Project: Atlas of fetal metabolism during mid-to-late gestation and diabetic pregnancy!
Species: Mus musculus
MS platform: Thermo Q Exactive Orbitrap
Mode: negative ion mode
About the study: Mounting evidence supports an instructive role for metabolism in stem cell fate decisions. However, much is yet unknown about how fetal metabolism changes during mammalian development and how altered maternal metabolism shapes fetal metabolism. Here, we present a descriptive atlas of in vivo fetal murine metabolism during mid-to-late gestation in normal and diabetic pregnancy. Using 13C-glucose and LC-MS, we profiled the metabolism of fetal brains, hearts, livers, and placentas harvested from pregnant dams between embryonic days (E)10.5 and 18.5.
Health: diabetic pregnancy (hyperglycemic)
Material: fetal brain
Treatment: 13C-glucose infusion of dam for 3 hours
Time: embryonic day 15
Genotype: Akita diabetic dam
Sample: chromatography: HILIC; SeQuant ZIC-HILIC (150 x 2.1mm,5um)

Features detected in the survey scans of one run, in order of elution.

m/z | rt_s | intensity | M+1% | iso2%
147.9945 | 296 | 3.4e4 | - | -
134.0267 | 296 | 3.1e4 | - | -
357.1329 | 296 | 2.9e4 | - | -
147.0415 | 296 | 2.7e4 | - | -
310.1289 | 296 | 2.1e4 | - | -
350.1193 | 296 | 2.0e4 | - | -
384.1511 | 296 | 1.6e4 | - | -
95.0236 | 296 | 1.6e4 | - | -
137.0230 | 296 | 1.3e4 | - | -
320.1605 | 299 | 1.4e5 | 16 | -
369.0598 | 299 | 1.0e5 | - | -
146.0909 | 299 | 6.8e4 | - | -
176.0009 | 299 | 6.5e4 | - | -
126.9036 | 299 | 5.8e4 | - | -
182.9738 | 299 | 4.6e4 | - | -
146.0235 | 299 | 4.3e4 | - | -
265.0563 | 299 | 4.1e4 | - | -
125.0269 | 299 | 3.8e4 | - | -
320.0613 | 299 | 3.4e4 | - | -
216.0980 | 299 | 2.5e4 | - | -
145.0604 | 299 | 1.6e4 | - | -
225.0634 | 302 | 2.0e5 | 14 | -
298.9556 | 302 | 1.5e5 | - | -
414.1692 | 302 | 1.0e5 | 22 | -
184.9667 | 302 | 7.1e4 | - | -
230.1025 | 302 | 5.2e4 | - | -
180.0324 | 302 | 4.5e4 | - | -
429.1526 | 302 | 3.7e4 | - | -
299.0069 | 302 | 3.7e4 | - | -
116.0490 | 302 | 3.3e4 | - | -
203.1585 | 302 | 2.8e4 | - | -
264.0871 | 302 | 2.6e4 | - | -
206.0763 | 302 | 2.6e4 | - | -
203.0913 | 302 | 2.4e4 | - | -
241.0376 | 302 | 2.3e4 | - | -
272.0438 | 302 | 1.9e4 | - | -
367.1169 | 302 | 1.5e4 | - | -
77.0131 | 302 | 1.5e4 | - | -
259.1292 | 305 | 1.2e5 | - | -
155.0447 | 305 | 8.4e4 | - | -
99.0072 | 305 | 5.7e4 | - | -
387.1164 | 305 | 5.1e4 | - | -
315.0380 | 305 | 4.8e4 | - | -
329.0650 | 305 | 4.6e4 | - | -
185.0206 | 305 | 3.9e4 | - | -
125.9894 | 305 | 3.7e4 | - | -
316.1156 | 305 | 3.4e4 | - | -
368.0715 | 305 | 3.1e4 | - | -
124.9852 | 305 | 3.0e4 | - | -
313.0703 | 305 | 2.5e4 | - | -
407.1713 | 305 | 2.3e4 | - | -
392.1248 | 305 | 1.5e4 | - | -
344.0742 | 308 | 1.7e5 | - | -
346.0897 | 308 | 1.2e5 | - | -
403.1110 | 308 | 1.1e5 | - | -
425.1085 | 308 | 1.1e5 | - | -
347.0171 | 308 | 5.0e4 | - | -
184.9513 | 308 | 4.3e4 | - | -
467.1170 | 308 | 4.2e4 | - | -
437.1681 | 308 | 3.7e4 | - | -
404.1662 | 308 | 3.5e4 | - | -
338.0721 | 308 | 3.4e4 | - | -
447.0901 | 308 | 2.4e4 | - | -
204.0789 | 308 | 2.2e4 | - | -
124.9750 | 308 | 2.1e4 | - | -
186.9644 | 308 | 2.0e4 | - | -
297.1519 | 308 | 1.9e4 | - | -
346.0797 | 308 | 1.9e4 | - | -
185.1536 | 308 | 1.7e4 | - | -
158.0446 | 308 | 1.6e4 | - | -
336.0565 | 308 | 1.5e4 | - | -
122.9743 | 312 | 8.2e4 | - | -
154.0495 | 312 | 6.0e4 | - | -
392.0777 | 312 | 4.6e4 | 40 | -
379.0145 | 312 | 4.6e4 | - | -
78.9571 | 312 | 4.4e4 | - | -
277.0141 | 312 | 1.9e4 | - | -
459.1735 | 312 | 1.9e4 | - | -
80.0103 | 312 | 1.7e4 | - | -
603.0140 | 312 | 1.7e4 | - | -
317.0174 | 315 | 2.0e5 | - | -
407.0672 | 315 | 2.0e5 | 11 | -
199.0460 | 315 | 1.9e5 | - | -
198.9596 | 315 | 1.9e5 | - | -
390.0791 | 315 | 1.3e5 | - | -
225.0330 | 315 | 1.2e5 | - | -
199.0241 | 315 | 1.2e5 | - | -
621.1081 | 315 | 1.1e5 | - | -
80.9729 | 315 | 1.1e5 | - | -
373.0530 | 315 | 1.0e5 | - | -
115.0022 | 315 | 9.6e4 | - | -
302.0143 | 315 | 7.8e4 | - | -
199.0509 | 315 | 6.7e4 | - | -
199.0749 | 315 | 6.4e4 | - | -
477.0584 | 315 | 5.8e4 | - | -
199.0158 | 315 | 5.8e4 | - | -
199.0544 | 315 | 5.5e4 | - | -
406.0716 | 315 | 5.4e4 | - | -
199.0586 | 315 | 5.0e4 | - | -
632.1505 | 315 | 5.0e4 | - | -
610.1685 | 315 | 4.6e4 | - | -
182.9764 | 315 | 4.0e4 | - | -
293.1136 | 315 | 3.8e4 | - | -
182.9456 | 315 | 3.8e4 | - | -
643.0896 | 315 | 3.6e4 | - | -
203.0295 | 315 | 3.4e4 | - | -
437.0376 | 315 | 3.3e4 | - | -
184.9683 | 315 | 3.3e4 | - | -
336.0851 | 315 | 2.9e4 | - | -
381.0662 | 315 | 2.8e4 | - | -
399.2935 | 315 | 2.7e4 | - | -
493.0213 | 315 | 2.5e4 | - | -
166.0213 | 315 | 2.3e4 | - | -
458.9649 | 315 | 2.1e4 | - | -
297.0136 | 315 | 2.1e4 | - | -
137.0341 | 315 | 1.9e4 | - | -
389.0155 | 315 | 1.7e4 | - | -
243.1454 | 315 | 1.5e4 | - | -
85.0029 | 315 | 1.5e4 | - | -
250.1441 | 315 | 1.4e4 | - | -
203.0526 | 315 | 1.4e4 | - | -
199.0059 | 318 | 1.5e5 | - | -
198.9640 | 318 | 1.5e5 | - | -
380.9877 | 318 | 1.3e5 | - | -
399.0501 | 318 | 1.2e5 | - | -
265.0088 | 318 | 7.2e4 | - | -
503.0550 | 318 | 6.7e4 | - | -
443.0452 | 318 | 5.7e4 | - | -
121.0492 | 318 | 5.4e4 | - | -
185.0264 | 318 | 5.1e4 | - | -
429.0488 | 318 | 4.5e4 | - | -
388.0802 | 318 | 3.5e4 | - | -
224.0369 | 318 | 3.4e4 | - | -
629.0936 | 318 | 3.0e4 | - | -
511.0408 | 318 | 2.7e4 | - | -
102.0627 | 318 | 2.3e4 | - | -
359.0747 | 318 | 2.2e4 | - | -
536.1282 | 318 | 2.2e4 | - | -
254.9944 | 318 | 2.1e4 | - | -
514.0973 | 318 | 1.8e4 | - | -
86.0233 | 318 | 1.7e4 | - | -
183.0285 | 321 | 1.6e5 | - | -
182.8988 | 321 | 1.3e5 | - | -
199.0644 | 321 | 1.2e5 | - | -
391.0319 | 321 | 1.1e5 | - | -
190.9502 | 321 | 7.2e4 | - | -
450.9787 | 321 | 6.7e4 | - | -
191.0449 | 321 | 5.8e4 | - | -
199.0704 | 321 | 5.2e4 | - | -
422.1425 | 321 | 3.9e4 | - | -
184.8950 | 321 | 3.7e4 | - | -
236.9924 | 321 | 3.6e4 | - | -
379.9914 | 321 | 3.5e4 | - | -
398.0530 | 321 | 3.0e4 | - | -
129.0125 | 321 | 2.9e4 | - | -
191.0303 | 321 | 2.8e4 | - | -
464.1035 | 321 | 2.7e4 | - | -
190.9991 | 321 | 2.4e4 | - | -
113.0342 | 321 | 2.3e4 | - | -
495.0370 | 321 | 2.3e4 | - | -
390.0356 | 321 | 2.2e4 | - | -
411.0297 | 321 | 2.0e4 | - | -
193.0355 | 321 | 1.8e4 | - | -
159.0285 | 321 | 1.7e4 | - | -
199.0678 | 324 | 1.4e5 | - | -
442.1220 | 324 | 7.3e4 | - | -
129.0569 | 324 | 5.8e4 | - | -
261.0052 | 324 | 4.8e4 | - | -
413.0455 | 324 | 4.7e4 | - | -
199.0103 | 324 | 4.3e4 | - | -
393.1158 | 324 | 4.1e4 | - | -
261.0114 | 324 | 3.9e4 | - | -
129.0328 | 324 | 3.7e4 | - | -
217.0148 | 324 | 3.6e4 | - | -
373.1007 | 324 | 3.1e4 | - | -
433.1927 | 324 | 3.0e4 | - | -
409.0738 | 324 | 2.7e4 | - | -
171.0400 | 324 | 2.7e4 | - | -
402.1062 | 324 | 2.5e4 | - | -
109.0391 | 324 | 2.3e4 | - | -
324.9922 | 324 | 1.9e4 | - | -
277.0242 | 324 | 1.7e4 | - | -
216.0139 | 324 | 1.4e4 | - | -
486.0855 | 324 | 1.3e4 | - | -
146.0808 | 327 | 2.1e5 | - | -
173.0555 | 327 | 1.9e5 | 12 | 13
371.9734 | 327 | 9.1e4 | - | -
190.9901 | 327 | 9.0e4 | - | -
110.0345 | 327 | 7.3e4 | - | -
420.1265 | 327 | 7.0e4 | - | -
157.0241 | 327 | 4.7e4 | - | -
213.0007 | 327 | 3.3e4 | - | -
326.9831 | 327 | 2.2e4 | - | -
363.1052 | 327 | 2.1e4 | - | -
326.0597 | 327 | 1.9e4 | - | -
127.0750 | 327 | 1.5e4 | - | -
351.0701 | 330 | 1.7e5 | 13 | -
293.9965 | 330 | 1.5e5 | - | -
171.0650 | 330 | 1.3e5 | - | -
182.9379 | 330 | 1.2e5 | - | -
